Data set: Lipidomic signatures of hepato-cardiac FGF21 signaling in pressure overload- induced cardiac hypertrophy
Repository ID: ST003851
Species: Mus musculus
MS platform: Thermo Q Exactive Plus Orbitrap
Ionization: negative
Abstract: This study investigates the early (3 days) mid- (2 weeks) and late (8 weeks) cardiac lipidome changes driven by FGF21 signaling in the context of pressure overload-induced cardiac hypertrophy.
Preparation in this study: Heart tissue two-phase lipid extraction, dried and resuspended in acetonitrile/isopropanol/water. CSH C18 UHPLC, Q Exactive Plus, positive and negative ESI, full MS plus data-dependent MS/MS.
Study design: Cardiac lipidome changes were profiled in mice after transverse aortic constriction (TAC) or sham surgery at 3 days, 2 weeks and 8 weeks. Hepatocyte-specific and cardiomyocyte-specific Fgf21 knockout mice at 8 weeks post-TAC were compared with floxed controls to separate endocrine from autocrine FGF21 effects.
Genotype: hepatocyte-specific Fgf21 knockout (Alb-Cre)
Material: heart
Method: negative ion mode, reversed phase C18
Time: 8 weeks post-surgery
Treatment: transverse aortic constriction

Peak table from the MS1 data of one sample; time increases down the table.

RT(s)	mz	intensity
964	567.028	5.9e4
964	154.086	5.9e4
964	433.049	5.9e4
966	158.892	2.1e5
966	237.124	6.5e4
966	639.030	6.1e4
968	158.892	2.8e5
968	286.141	7.4e4
968	159.884	2.7e5
968	219.878	1.9e5
968	236.930	1.7e5
968	224.880	9.9e4
968	419.033	9.1e4
968	238.932	8.8e4
968	230.988	8.5e4
968	180.889	7.4e4
968	232.930	6.9e4
968	353.216	6.3e4
968	353.005	6.1e4
969	189.888	2.0e5
969	234.929	1.2e5
969	363.009	6.4e4
969	174.887	5.9e4
970	162.887	6.3e4
970	367.020	6.2e4
972	176.858	2.4e5
972	293.180	1.6e5
973	279.172	1.8e5
973	275.140	8.6e4
973	582.531	6.9e4
973	173.071	6.5e4
974	203.082	6.9e4
974	217.098	8.0e4
974	709.648	7.3e4
974	215.082	7.2e4
974	701.585	6.7e4
975	381.233	6.7e4
976	230.988	7.5e4
978	567.028	6.0e4
978	305.023	9.7e4
978	213.846	9.2e4
978	319.002	7.8e4
979	194.853	8.6e4
979	201.847	8.1e4
979	191.858	7.1e4
979	431.016	6.5e4
980	186.113	3.6e5
980	204.878	3.3e5
980	168.835	2.9e5
980	211.849	2.9e5
980	214.846	2.8e5
980	161.912	2.6e5
980	165.836	2.5e5
980	163.839	2.2e5
980	243.953	1.7e5
980	166.086	1.6e5
980	211.846	1.6e5
980	334.856	1.3e5
980	201.801	1.1e5
980	155.864	1.1e5
980	189.860	9.9e4
980	222.829	9.8e4
980	220.872	8.2e4
980	356.999	8.1e4
980	382.131	7.3e4
980	224.871	7.3e4
980	193.815	7.1e4
980	513.019	6.4e4
980	267.135	5.9e4
981	209.948	1.7e5
981	212.845	1.7e5
981	224.826	1.0e5
981	174.828	1.0e5
981	173.100	9.7e4
981	234.820	7.2e4
981	385.012	6.4e4
981	635.054	6.3e4
981	204.123	6.1e4
981	295.001	6.0e4
982	218.129	1.2e5
982	167.833	6.0e4
983	230.988	8.7e4
983	565.012	6.0e4
984	158.892	2.1e5
985	579.028	8.9e4
986	581.527	2.0e5
986	1004.867	9.3e4
986	221.129	3.0e5
986	609.558	2.4e5
986	159.055	2.2e5
986	235.109	1.6e5
986	190.086	1.1e5
986	191.082	1.1e5
986	207.113	8.6e4
986	1027.868	8.3e4
986	189.066	7.0e4
986	193.097	6.8e4
986	194.081	6.5e4
986	379.270	6.4e4
986	229.098	6.2e4
986	174.827	5.9e4
987	725.642	2.3e5
987	176.071	1.7e5
987	709.647	1.1e5
987	701.585	8.9e4
988	165.066	7.3e4
990	206.942	3.0e5
990	661.032	5.9e4
991	163.887	1.6e5
991	219.878	1.5e5
992	161.893	3.5e5
992	264.991	7.0e4
992	467.034	6.5e4
992	332.856	6.1e4
993	160.885	1.5e5
993	746.614	1.3e5
994	743.637	5.9e4
995	164.888	9.6e4
995	230.988	6.5e4
995	336.994	6.0e4
996	158.892	3.0e5
997	177.888	6.2e4
997	421.012	6.7e4
997	395.015	6.1e4
998	247.000	1.1e5
998	423.008	7.6e4
998	623.054	7.4e4
998	220.109	6.3e4
998	449.024	6.0e4
999	229.119	6.5e4
999	591.028	6.1e4
999	162.838	5.9e4
1000	746.614	1.6e5
1000	401.006	8.4e4
1000	583.040	8.1e4
1000	509.024	6.2e4
1000	174.828	7.8e4
1000	205.097	7.5e4
1000	230.103	6.9e4
1000	509.044	6.2e4
1000	399.027	6.1e4
1000	203.082	5.9e4
1001	245.004	6.6e4
1001	503.016	6.0e4
1002	225.124	6.4e4
1002	298.996	6.0e4
1004	429.037	7.0e4
1004	629.025	6.2e4
1004	367.020	5.9e4
1005	218.877	1.2e5
1005	212.997	7.4e4
1005	161.888	7.0e4
1006	186.887	2.2e5
1006	220.877	1.8e5
1006	541.051	6.9e4
1006	431.016	6.3e4
1006	623.035	6.3e4
1006	341.004	1.2e5
1006	223.019	7.3e4
1006	171.019	7.1e4
1006	515.015	6.8e4
1008	385.031	6.1e4
1009	200.939	2.5e5
1009	274.996	6.3e4
1010	158.892	3.0e5
1010	235.931	7.9e4
1010	389.006	7.9e4
1010	453.019	6.7e4
1010	245.004	6.6e4
1010	365.005	6.5e4
1010	295.001	6.2e4
1012	218.877	1.1e5
1013	248.826	1.3e5
1014	746.613	1.4e5
1014	174.828	5.9e4
1015	172.889	9.0e4
1015	230.988	6.6e4
1015	284.997	6.1e4
1015	207.113	5.9e4
1015	597.019	6.8e4
1017	209.004	7.3e4
1017	451.003	6.4e4
1017	557.026	6.0e4
1017	212.997	7.8e4
1017	263.772	6.0e4
1018	547.022	7.9e4
1018	417.017	6.9e4
1018	187.097	5.9e4
1019	746.611	1.4e5
1019	218.877	1.0e5
1019	385.011	6.0e4
1022	537.018	6.3e4
1022	597.056	6.0e4
1022	739.061	6.6e4
1024	230.988	6.5e4
1025	176.887	8.0e4
1025	332.856	7.0e4
1026	245.004	6.1e4
1026	308.998	7.5e4
1029	164.996	6.4e4
1029	421.012	6.1e4
1030	401.042	6.5e4
1030	162.887	6.3e4
1031	355.020	1.4e5
1031	201.858	1.2e5
1031	218.877	1.0e5
1031	451.003	7.8e4
1031	235.000	7.7e4
1031	230.988	6.7e4
1031	499.041	6.0e4
1031	461.044	5.9e4
1032	176.858	3.3e5
1032	383.016	9.9e4
1032	336.993	6.3e4
1034	433.012	9.5e4
1034	206.972	8.9e4
1034	230.987	7.0e4
1036	335.014	6.6e4
1036	509.024	6.2e4
1036	271.021	5.9e4
1037	156.980	8.1e4
1037	218.877	7.3e4
1037	261.775	6.9e4
1037	264.991	6.7e4
1037	607.060	6.3e4
1039	746.615	1.2e5
1039	353.025	9.5e4
1043	351.009	1.1e5
1043	180.991	6.2e4
1043	258.901	8.4e4
1043	395.015	6.8e4
1045	212.997	7.4e4
1045	218.877	8.7e4
1046	279.006	6.9e4
1046	431.016	6.6e4
1046	723.048	5.9e4
1047	507.028	6.7e4
1047	268.986	7.1e4
1050	200.997	1.0e5
1050	264.991	7.0e4
1050	675.048	6.4e4
1052	230.988	8.1e4
1052	557.026	6.0e4
1053	601.031	6.8e4
1054	746.614	1.2e5
1055	218.877	9.4e4
1057	176.858	3.1e5
1057	565.012	6.1e4
1057	223.108	5.9e4
1057	595.023	5.9e4
1058	218.877	1.0e5
1060	239.014	6.4e4
1060	358.996	6.3e4
1060	303.008	6.8e4
1060	673.052	6.6e4
1061	401.043	6.5e4
1062	413.006	6.8e4
1062	557.025	6.6e4
1062	435.028	6.3e4
1062	169.007	6.3e4
1062	569.024	6.0e4
1062	336.993	6.7e4
1064	158.892	2.2e5
1064	238.932	8.2e4
1064	385.012	5.9e4
1064	218.877	1.1e5
1064	209.004	8.6e4
1071	385.031	6.7e4
1071	563.034	6.2e4
1071	212.997	7.7e4
1071	230.988	7.0e4
1072	481.013	6.4e4
1072	637.033	6.0e4
1073	195.007	6.7e4
1074	176.858	2.7e5
1075	218.877	9.4e4
1075	415.022	9.0e4
1076	158.892	2.1e5
1076	199.850	1.1e5
1076	221.024	6.0e4
1077	453.018	6.8e4
1077	331.023	6.4e4
1077	303.008	6.2e4
1078	312.167	8.3e4
1079	565.012	6.3e4
1079	245.004	6.1e4
1079	353.005	6.0e4
1081	319.003	8.2e4
1081	599.035	6.6e4
1082	199.850	1.2e5
1082	174.828	6.7e4
1082	575.053	6.2e4
1082	397.011	6.1e4
1083	844.597	6.7e4
1083	230.988	6.4e4
1085	254.006	7.0e4
1085	335.014	6.3e4
1086	209.004	8.6e4
1087	843.594	9.5e4
1088	396.147	2.1e5
1088	569.024	5.9e4
1088	511.040	7.2e4
1088	269.002	6.1e4
1089	180.988	1.1e5
1089	557.025	6.2e4
1089	661.069	6.0e4
1089	445.012	6.0e4
1090	483.009	7.4e4
1091	199.850	9.5e4
1094	230.988	7.0e4
1094	515.052	6.9e4
1094	152.885	8.6e4
1094	317.007	6.0e4
1095	176.858	2.6e5
1095	1045.861	6.6e4
1095	220.984	7.4e4
1095	641.045	7.1e4
1095	425.026	6.5e4
1096	218.877	7.4e4
1097	291.008	1.3e5
1097	269.002	6.5e4
1097	385.012	6.0e4
1098	158.892	2.0e5
1098	347.014	6.8e4
1098	427.021	6.6e4
1098	367.021	5.9e4
1099	860.592	1.4e5
1099	593.044	7.5e4
1099	445.012	6.0e4
1099	276.992	5.9e4
1100	839.620	9.6e4
1100	391.002	6.5e4
1100	541.031	6.1e4
1100	433.049	6.1e4
1100	675.047	6.6e4
1100	693.038	5.9e4
1102	199.850	9.1e4
1102	284.998	6.2e4
1104	212.997	7.7e4
1104	332.998	6.7e4
1105	262.995	8.3e4
1105	575.053	6.5e4
1105	451.003	6.0e4
1105	347.034	6.0e4
1106	183.009	6.8e4
1107	295.138	6.1e4
1107	424.178	1.2e5
1107	533.043	8.1e4
1107	453.018	6.4e4
1108	315.008	7.4e4
1108	187.097	6.2e4
1108	296.997	6.2e4
1109	657.057	7.4e4
1110	513.036	5.9e4
1111	230.988	6.7e4
1112	182.986	7.1e4
1112	347.034	6.0e4
1112	327.181	2.6e5
1112	397.031	7.2e4
1113	421.012	7.8e4
1113	477.038	7.2e4
1113	183.009	6.9e4
1113	653.045	6.3e4
1113	615.047	6.2e4
1114	230.988	6.5e4
1115	507.028	6.1e4
1116	259.001	1.1e5
1116	242.176	7.3e4
1116	183.009	6.1e4
1116	410.162	2.3e5
1116	491.054	6.5e4
1116	673.052	6.5e4
1117	159.084	1.0e5
1117	309.154	7.9e4
1117	619.042	6.7e4
1117	174.076	6.1e4
1117	248.996	5.9e4
1118	176.858	2.4e5
1118	747.609	1.5e5
1118	307.003	8.0e4
1118	579.028	7.4e4
1118	269.002	6.0e4
1118	497.025	8.7e4
1118	645.328	7.1e4
1119	382.131	1.1e5
1119	411.095	6.6e4
1120	313.176	6.4e4
1120	609.039	7.8e4
1120	323.169	7.5e4
1120	647.053	6.4e4
1120	321.211	5.9e4
1122	245.004	6.6e4
1122	224.995	7.1e4
1124	743.636	1.2e5
1124	673.359	8.1e4
1125	183.009	6.8e4
1125	155.864	6.0e4
1125	746.608	2.4e5
1125	764.608	1.2e5
1125	1044.858	9.2e4
